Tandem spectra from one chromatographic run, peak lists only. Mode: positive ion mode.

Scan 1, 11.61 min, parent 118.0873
117.955|16 / 117.981|16 / 118.086|100 / 118.123|8

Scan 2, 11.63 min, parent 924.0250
247.933|3 / 677.979|8 / 789.990|10 / 922.011|100

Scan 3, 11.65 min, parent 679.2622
105.030|10 / 274.811|8 / 337.104|35 / 338.095|14 / 365.061|8 / 365.134|100 / 366.136|19 / 447.816|8 / 543.393|8 / 662.134|9

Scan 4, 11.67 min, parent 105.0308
77.039|7 / 95.050|13 / 96.007|5 / 105.033|100

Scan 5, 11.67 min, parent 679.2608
105.029|14 / 163.070|11 / 337.106|70 / 365.137|100 / 366.111|12 / 366.142|18 / 453.797|11 / 508.795|10 / 609.813|12 / 629.757|10

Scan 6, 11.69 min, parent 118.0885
100.120|9 / 104.940|6 / 111.969|6 / 118.087|100

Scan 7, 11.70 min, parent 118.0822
94.942|100 / 114.022|65

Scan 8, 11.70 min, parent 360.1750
105.031|6 / 136.940|5 / 163.072|100 / 164.079|12 / 231.868|7 / 263.028|5 / 277.908|5 / 285.893|6 / 314.871|11 / 328.867|5

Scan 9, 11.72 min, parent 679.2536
337.107|57 / 365.133|100 / 366.141|26 / 400.238|9 / 407.986|14 / 477.385|9 / 507.463|15 / 539.698|12 / 589.856|10 / 640.600|9

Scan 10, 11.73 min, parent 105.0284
77.037|100 / 97.008|69

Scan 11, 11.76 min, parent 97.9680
86.506|53 / 87.001|100 / 90.945|61 / 96.007|61

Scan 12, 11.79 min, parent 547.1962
115.957|17 / 239.033|8 / 292.171|8 / 318.839|7 / 337.102|100 / 338.111|15 / 382.905|9 / 430.824|8 / 526.997|14 / 527.482|7

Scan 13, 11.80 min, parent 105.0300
77.036|13 / 95.050|30 / 105.033|100

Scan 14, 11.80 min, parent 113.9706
89.963|7 / 90.948|100 / 92.946|6 / 95.011|10 / 100.945|15 / 108.955|12 / 109.962|5

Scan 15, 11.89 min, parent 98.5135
80.974|6 / 81.032|7 / 87.004|58 / 95.011|20 / 96.009|100

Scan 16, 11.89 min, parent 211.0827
95.050|4 / 105.032|56 / 146.939|4 / 149.060|100 / 150.066|12 / 170.925|4 / 176.973|7 / 180.913|5 / 181.958|11 / 185.058|6

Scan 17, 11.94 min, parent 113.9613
90.948|100 / 100.946|10 / 108.959|31 / 111.014|4 / 113.963|71

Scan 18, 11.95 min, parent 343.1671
105.032|22 / 163.075|100 / 164.079|10 / 170.894|4 / 212.985|4 / 242.933|5 / 250.888|4 / 304.845|4 / 308.879|3 / 309.168|4

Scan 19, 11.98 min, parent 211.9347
89.057|4 / 105.035|57 / 149.060|100 / 150.065|11 / 179.022|5 / 181.033|4 / 188.924|9 / 193.059|5 / 196.963|6 / 209.934|6

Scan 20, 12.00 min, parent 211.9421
105.033|33 / 106.037|5 / 123.042|5 / 149.060|100 / 150.060|12 / 164.035|4 / 193.930|4 / 211.939|7

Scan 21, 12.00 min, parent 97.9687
87.003|100 / 96.008|96

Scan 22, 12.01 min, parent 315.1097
105.034|12 / 149.059|100 / 150.062|13

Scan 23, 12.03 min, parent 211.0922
105.033|54 / 106.037|6 / 149.060|100 / 150.065|19 / 188.920|4 / 194.167|4

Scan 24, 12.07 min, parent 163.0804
91.053|10 / 99.037|11 / 105.008|9 / 105.033|100 / 106.031|10 / 139.035|12 / 143.959|16 / 147.047|10

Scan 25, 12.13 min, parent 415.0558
101.073|10 / 105.031|14 / 149.060|100 / 176.996|12 / 257.010|15 / 265.019|16 / 283.025|39 / 285.013|16 / 302.994|10 / 325.030|10

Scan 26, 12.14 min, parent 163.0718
80.939|6 / 84.961|5 / 95.048|5 / 99.042|6 / 105.032|66 / 106.038|15 / 116.972|11 / 120.961|9 / 139.982|12 / 163.074|100

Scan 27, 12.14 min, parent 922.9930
247.931|34 / 250.911|14 / 321.931|24 / 451.958|19 / 453.946|20 / 545.960|18 / 565.961|25 / 677.980|69 / 789.987|100 / 790.993|19

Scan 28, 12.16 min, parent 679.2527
150.062|6 / 337.107|36 / 338.108|15 / 339.984|6 / 365.046|7 / 365.083|7 / 365.134|100 / 366.136|10 / 440.830|6 / 580.156|6

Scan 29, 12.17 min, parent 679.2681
211.932|6 / 305.239|8 / 337.103|67 / 338.107|11 / 365.139|100 / 366.135|12 / 422.805|11 / 550.875|7 / 568.789|7 / 619.555|7

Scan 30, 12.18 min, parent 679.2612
175.145|9 / 337.104|61 / 338.113|9 / 359.135|12 / 365.136|100 / 377.750|8 / 403.293|13 / 453.881|10 / 545.989|9 / 572.524|8

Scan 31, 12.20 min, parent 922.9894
245.939|13 / 247.931|17 / 321.930|22 / 453.950|21 / 545.964|13 / 565.962|41 / 657.970|11 / 677.976|76 / 789.990|100 / 790.991|15

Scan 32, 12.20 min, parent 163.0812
105.033|100 / 106.039|12 / 116.998|9 / 117.974|13 / 135.043|11 / 137.010|8 / 139.054|18 / 139.985|11

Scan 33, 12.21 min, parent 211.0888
105.032|36 / 140.871|4 / 149.060|100 / 150.063|12 / 180.055|3 / 193.091|3 / 193.927|5 / 207.000|3 / 211.089|3

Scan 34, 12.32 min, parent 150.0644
88.016|6 / 105.033|69 / 106.036|26 / 116.002|8 / 122.019|6 / 126.972|12 / 136.019|10 / 140.950|6 / 146.026|8 / 150.064|100

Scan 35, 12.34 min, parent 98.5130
82.070|9 / 87.004|100 / 88.005|11 / 90.946|13 / 95.015|9 / 96.010|61

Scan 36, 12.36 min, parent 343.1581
80.049|4 / 84.958|4 / 105.033|22 / 163.076|100 / 164.078|12 / 256.923|3 / 270.038|3 / 299.110|5 / 300.881|3 / 333.411|4

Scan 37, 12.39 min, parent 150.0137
80.993|11 / 95.048|7 / 105.033|100 / 106.035|16 / 122.010|6 / 144.971|12 / 150.016|30

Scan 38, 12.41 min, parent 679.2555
149.052|8 / 202.853|9 / 337.105|78 / 338.108|11 / 365.138|100 / 366.143|17 / 453.999|7 / 518.668|8 / 569.257|7 / 640.920|8

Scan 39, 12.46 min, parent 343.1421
95.049|8 / 105.033|32 / 106.035|5 / 118.969|4 / 158.932|4 / 159.963|4 / 163.075|100 / 164.077|18 / 254.852|4 / 320.900|6

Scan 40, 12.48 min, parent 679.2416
149.060|8 / 337.102|53 / 338.112|10 / 365.140|100 / 366.137|15 / 372.877|6 / 383.852|6 / 478.010|5 / 552.484|6 / 618.693|6

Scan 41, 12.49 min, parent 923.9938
565.968|4 / 677.977|8 / 789.991|10 / 922.010|100

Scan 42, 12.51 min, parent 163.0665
100.989|11 / 105.034|100 / 133.967|8

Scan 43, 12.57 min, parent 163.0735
91.054|8 / 105.034|51 / 134.061|6 / 138.011|11 / 163.075|100

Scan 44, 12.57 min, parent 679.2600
228.034|7 / 334.864|7 / 337.055|10 / 337.104|65 / 338.110|13 / 365.133|100 / 366.140|29 / 367.157|7 / 478.739|9 / 599.678|7

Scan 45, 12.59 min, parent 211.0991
104.987|4 / 105.035|49 / 107.070|4 / 134.974|4 / 148.990|4 / 149.032|8 / 149.061|100 / 150.065|13 / 176.967|5 / 193.940|4

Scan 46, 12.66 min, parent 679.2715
149.065|6 / 337.104|64 / 338.109|11 / 365.058|5 / 365.134|100 / 366.141|27 / 371.092|7 / 428.892|5 / 566.275|7 / 609.402|7

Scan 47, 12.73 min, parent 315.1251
105.034|12 / 149.060|100 / 150.063|15

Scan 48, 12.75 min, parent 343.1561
89.060|6 / 91.047|6 / 104.972|6 / 105.032|61 / 127.111|9 / 163.076|100 / 164.081|19 / 196.921|6 / 280.981|6 / 302.046|7

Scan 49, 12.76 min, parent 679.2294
105.035|9 / 337.101|51 / 338.106|9 / 339.107|6 / 365.133|100 / 366.141|23 / 367.140|6 / 429.929|6 / 455.452|6 / 537.440|6

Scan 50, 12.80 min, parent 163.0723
105.034|74 / 118.024|8 / 139.983|15 / 141.026|8 / 153.955|5 / 163.076|100

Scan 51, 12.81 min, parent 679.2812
222.083|5 / 336.128|7 / 337.108|50 / 356.851|5 / 365.138|100 / 366.085|9 / 366.138|37 / 389.053|5 / 471.453|5 / 581.719|5

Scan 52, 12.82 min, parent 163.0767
105.033|92 / 118.940|4 / 121.032|6 / 136.985|5 / 138.987|6 / 139.989|7 / 151.063|6 / 159.995|6 / 163.075|100

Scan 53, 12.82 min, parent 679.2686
77.037|5 / 105.035|6 / 324.858|5 / 337.105|34 / 338.109|7 / 365.135|100 / 366.109|6 / 366.140|20 / 367.143|10 / 465.758|4

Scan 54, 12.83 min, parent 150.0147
105.033|100 / 106.035|8 / 107.043|11 / 108.988|8 / 126.968|8 / 132.009|7 / 150.017|31

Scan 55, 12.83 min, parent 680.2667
105.036|6 / 132.088|8 / 149.059|7 / 337.106|86 / 338.118|15 / 365.137|100 / 366.140|26 / 367.139|7 / 415.294|7 / 568.661|7

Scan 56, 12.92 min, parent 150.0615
95.048|12 / 99.000|9 / 105.033|100 / 110.007|8 / 116.066|10 / 128.021|9 / 150.062|44

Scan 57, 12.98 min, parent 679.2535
195.976|4 / 288.745|5 / 319.199|5 / 337.063|7 / 337.104|41 / 338.108|15 / 365.069|3 / 365.135|100 / 366.140|23 / 426.447|4

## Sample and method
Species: Homo sapiens
MS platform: maXis
Material: feces
Title: Danone fermentation study
Repository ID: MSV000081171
